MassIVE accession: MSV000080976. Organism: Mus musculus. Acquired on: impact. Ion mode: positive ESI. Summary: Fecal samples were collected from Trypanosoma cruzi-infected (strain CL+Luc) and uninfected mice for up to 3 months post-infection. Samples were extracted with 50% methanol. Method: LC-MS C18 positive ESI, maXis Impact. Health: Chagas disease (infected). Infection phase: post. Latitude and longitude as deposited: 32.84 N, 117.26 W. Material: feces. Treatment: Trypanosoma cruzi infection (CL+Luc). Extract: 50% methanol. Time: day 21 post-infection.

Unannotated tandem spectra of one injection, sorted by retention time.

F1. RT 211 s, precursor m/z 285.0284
108.0502(100), 156.0168(94), 92.0557(67), 130.0222(12), 110.0655(8),
157.0200(6), 120.0617(5), 109.0533(5), 93.0592(4), 158.0130(3),
152.0212(3), 65.0463(3), 132.0193(2), 80.0565(2)

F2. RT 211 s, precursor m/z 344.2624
86.1028(100), 229.1594(92), 185.1697(46), 70.0723(32), 110.0769(26),
237.1380(20), 72.0883(19), 120.0863(14), 187.1491(13), 230.1628(11),
166.0663(11), 132.1073(11), 183.1541(9), 220.1132(9), 252.1141(8),
245.1911(6), 209.1460(6), 147.1201(6)

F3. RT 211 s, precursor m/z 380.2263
187.1492(100), 86.1022(26), 142.1282(22), 120.0868(19), 101.0772(12),
166.0915(11), 110.0771(10), 136.0811(9), 143.1258(8), 188.1515(7),
74.0673(6), 267.1383(5), 215.1434(5), 169.1398(5), 253.1714(4),
221.1324(3), 72.0870(3), 70.0720(3)

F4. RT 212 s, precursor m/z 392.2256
319.1773(100), 199.1491(93), 98.1027(75), 120.0869(72), 86.1022(67),
171.1548(31), 136.0825(25), 110.0771(22), 235.1232(20), 166.0945(16),
86.0666(15), 143.1232(15), 320.1771(13), 88.0817(13), 70.0713(13),
123.1213(12), 155.1204(11), 183.1192(11)

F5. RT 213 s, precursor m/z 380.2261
187.1493(100), 86.1025(46), 120.0863(36), 136.0813(25), 166.0916(23),
110.0761(20), 142.1272(17), 156.0824(12), 267.1377(12), 188.1509(9),
201.1267(8), 129.1090(8), 84.0872(7), 119.0556(7), 166.0666(6),
143.1235(6), 215.1457(6), 147.1202(6)

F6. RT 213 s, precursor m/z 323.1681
164.0758(100), 136.0811(45), 124.0814(23), 182.0856(13), 120.0873(9),
110.0769(8), 86.1017(8), 96.0869(6), 137.0840(4), 130.0709(4),
165.0796(3), 147.1200(3), 138.0962(3), 121.0720(3), 125.0839(3),
91.0622(3), 143.1231(3), 130.0926(3)

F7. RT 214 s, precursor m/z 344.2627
86.1030(100), 185.1696(65), 72.0873(26), 245.1908(19), 132.1079(8),
213.1654(8), 120.0866(6), 229.1595(6), 186.1730(5), 87.1056(4),
110.0770(4), 231.1752(4), 70.0724(4), 183.1558(4), 199.1873(3)

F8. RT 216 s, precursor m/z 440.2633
147.0496(100), 206.1224(71), 204.1064(42), 201.0596(41), 294.2215(33),
277.1956(30), 323.0949(27), 256.0642(24), 422.1633(11), 203.1224(11),
120.0867(10), 148.0529(10), 207.1253(9), 119.0547(8), 298.1127(8),
229.1591(8), 72.0873(8), 86.1027(7)

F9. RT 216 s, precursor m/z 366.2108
120.0864(100), 207.1176(82), 162.0962(21), 144.0862(13), 210.0821(10),
208.1205(10), 192.0714(9), 86.1029(8), 121.0893(7), 136.0812(7),
164.0764(4), 110.0772(4), 279.1738(4), 129.1089(3), 149.0673(3),
146.0668(3), 87.0636(3), 132.1093(3)

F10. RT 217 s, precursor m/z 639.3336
263.1433(100), 295.1687(64), 313.1790(61), 331.1899(49), 323.1636(47),
341.1744(35), 279.1383(32), 116.0760(32), 293.1539(32), 265.1585(31),
120.0862(26), 470.2316(26), 218.1074(24), 359.1850(23), 236.1172(22),
440.2203(21), 251.1435(19), 585.2935(17)

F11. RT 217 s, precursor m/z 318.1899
159.0971(100), 132.0861(35), 144.0860(29), 170.0650(16), 130.0706(16),
142.0709(8), 160.1001(8), 301.1574(6), 145.0894(4), 133.0897(3),
228.0503(3), 115.0592(2)

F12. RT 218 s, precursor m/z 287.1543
287.1501(100), 215.1292(72), 156.0185(9), 120.0860(9), 216.1318(7),
92.0553(5), 108.0508(5), 159.1230(4), 129.1091(4), 110.0778(4),
84.0873(4), 158.0678(4), 95.0927(3), 86.1040(3), 135.0847(3),
147.1202(3), 159.0963(2), 145.1049(2)

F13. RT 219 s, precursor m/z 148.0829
106.0710(100), 130.0703(71), 148.0809(66), 103.0599(44), 120.0861(16),
105.0506(16), 94.0710(16), 118.0704(9), 131.0741(8), 95.0541(6),
107.0726(6), 77.0455(5), 117.0635(5), 91.0606(5), 104.0584(4),
79.0607(4), 119.0755(3), 105.0743(3)

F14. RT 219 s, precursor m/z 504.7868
236.1322(100), 86.1027(83), 229.1586(80), 110.0771(61), 279.1382(58),
502.2929(48), 120.0860(42), 132.1071(34), 485.2671(33), 215.1430(27),
137.0651(26), 159.0958(24), 252.1139(24), 205.1028(24), 70.0724(22),
243.1378(22), 437.2206(22), 185.1700(22)

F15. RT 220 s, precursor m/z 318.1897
159.0969(100), 132.0864(40), 144.0864(26), 170.0659(14), 130.0702(14),
160.1008(10), 86.1017(6), 110.0767(6), 117.0615(5), 142.0714(5),
120.0865(5), 301.1562(4), 133.0889(4), 84.0870(3), 146.0660(3),
228.0536(3), 141.1072(3), 70.0716(2)

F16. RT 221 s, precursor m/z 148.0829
106.0705(100), 130.0706(85), 148.0811(68), 103.0602(42), 105.0510(16),
120.0861(16), 94.0706(13), 131.0756(11), 95.0551(9), 107.0739(9),
118.0713(8), 128.0555(8), 104.0609(7), 79.0613(7), 117.0637(5),
77.0458(5), 119.0792(5), 146.0658(5)

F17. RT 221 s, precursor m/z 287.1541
287.1503(100), 215.1299(55), 216.1336(7), 110.0768(5), 120.0847(2),
145.1051(2), 131.0927(2), 119.0908(2), 105.0756(2), 285.1632(2),
135.0885(1), 147.1233(1), 121.1063(1), 171.1224(1), 156.0182(1),
143.0919(1), 107.0902(1), 123.0859(1)

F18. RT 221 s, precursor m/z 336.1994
120.0861(100), 86.1029(40), 143.1232(36), 110.0769(13), 166.0919(10),
84.0862(9), 121.0891(9), 147.1190(8), 129.1061(7), 146.0659(6),
244.1688(6), 136.0799(6), 103.0593(6), 177.1086(5), 107.0554(5),
171.1182(5), 132.0886(5), 133.1070(5)

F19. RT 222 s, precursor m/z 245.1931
86.1026(100), 107.0905(34), 163.1536(21), 121.1074(14), 93.0760(12),
69.0777(10), 135.1223(9), 109.1075(8), 87.1051(6), 173.1387(6),
84.0877(5), 95.0915(4), 132.1089(4), 153.0950(4), 111.0841(4),
81.0772(4), 125.1019(3), 156.0860(3)

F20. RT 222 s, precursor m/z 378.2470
120.0862(100), 86.1028(82), 185.1696(44), 176.1122(25), 217.1407(17),
172.1212(15), 166.0911(14), 221.1328(13), 72.0881(12), 187.1490(10),
233.1575(9), 121.0895(9), 132.1066(7), 265.1604(7), 110.0773(7),
70.0719(6), 213.1653(6), 215.1427(5)

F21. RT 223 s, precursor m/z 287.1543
287.1510(100), 215.1295(66), 285.2307(6), 110.0789(4), 216.1326(4),
120.0870(3), 145.1067(3), 137.0644(3), 84.0873(3), 267.2188(3),
149.0988(3), 130.0712(3), 93.0744(3), 147.1232(2), 95.0910(2),
121.0696(2), 171.1205(2), 159.1216(2)

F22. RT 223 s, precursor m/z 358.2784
86.1029(100), 199.1852(30), 289.1666(12), 245.1909(11), 110.0774(6),
120.0870(4), 87.1052(4), 159.0963(4), 227.1799(3), 130.0682(3),
200.1886(3), 156.1054(3), 131.0911(2), 132.1079(2), 147.1192(2),
166.0689(2)

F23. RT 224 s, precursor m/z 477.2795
187.1491(100), 120.0862(40), 116.0762(30), 215.1436(29), 263.1436(28),
354.2311(16), 188.1517(11), 86.1028(9), 193.1275(9), 126.0278(8),
175.1164(8), 147.1223(8), 264.1462(5), 101.0767(5), 121.0898(4),
216.1469(4), 142.1282(4), 157.1058(4)

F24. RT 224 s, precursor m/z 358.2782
86.1022(100), 199.1850(26), 120.0861(18), 110.0770(16), 289.1661(16),
245.1919(10), 223.1613(9), 129.1066(9), 159.0942(9), 136.0827(8),
130.0726(7), 84.0872(7), 93.0776(6), 121.0694(6), 130.0908(5),
145.1072(5), 131.0914(5), 121.0895(5)

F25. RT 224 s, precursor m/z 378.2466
120.0862(100), 263.1437(50), 86.1031(33), 70.0722(21), 217.1390(11),
233.1669(10), 264.1471(9), 185.1699(8), 193.1256(8), 121.0900(8),
147.1219(8), 176.1131(7), 229.1608(6), 187.1488(6), 110.0777(6),
183.1528(5), 221.1345(5), 169.1353(5)

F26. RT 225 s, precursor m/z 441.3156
120.0864(100), 229.1590(73), 86.1028(32), 169.1384(30), 197.1326(25),
165.1078(24), 185.1710(21), 233.0987(20), 166.0908(18), 110.0767(17),
70.0720(17), 157.1122(17), 276.1388(17), 206.1219(15), 225.0949(15),
183.1538(14), 121.0899(12), 277.1252(12)

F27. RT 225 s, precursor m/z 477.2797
187.1489(100), 120.0864(42), 116.0762(32), 263.1437(31), 215.1431(25),
86.1027(12), 188.1527(10), 354.2306(8), 264.1464(6), 136.0805(5),
121.0896(5), 126.0271(5), 101.0770(5), 147.1214(4), 142.1272(4),
185.1682(4), 216.1475(4), 175.1184(4)

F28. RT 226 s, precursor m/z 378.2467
120.0864(100), 219.1533(16), 263.1433(12), 217.1412(12), 121.0899(10),
279.1755(10), 172.1204(9), 86.1026(9), 72.0880(8), 104.0589(6),
70.0728(5), 193.1259(5), 233.1680(3), 147.1212(3), 218.1432(3),
185.1693(3), 103.0593(2), 264.1457(2)

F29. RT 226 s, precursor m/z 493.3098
120.0864(100), 86.1031(78), 233.1702(53), 159.0957(38), 136.0803(33),
110.0769(31), 244.1685(30), 173.1322(26), 70.0724(22), 147.1183(21),
215.1432(19), 217.1402(19), 243.1375(19), 200.1477(16), 201.1262(16),
166.0916(16), 147.0503(16), 145.0669(15)

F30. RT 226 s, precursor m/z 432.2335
136.0813(100), 86.1028(59), 279.1017(47), 159.0971(40), 187.1124(35),
215.1070(35), 273.1277(31), 147.1186(23), 378.1703(23), 251.1067(21),
260.2018(18), 130.0922(17), 328.1894(16), 170.0659(15), 129.1086(15),
249.1640(13), 120.0859(13), 173.1336(11)
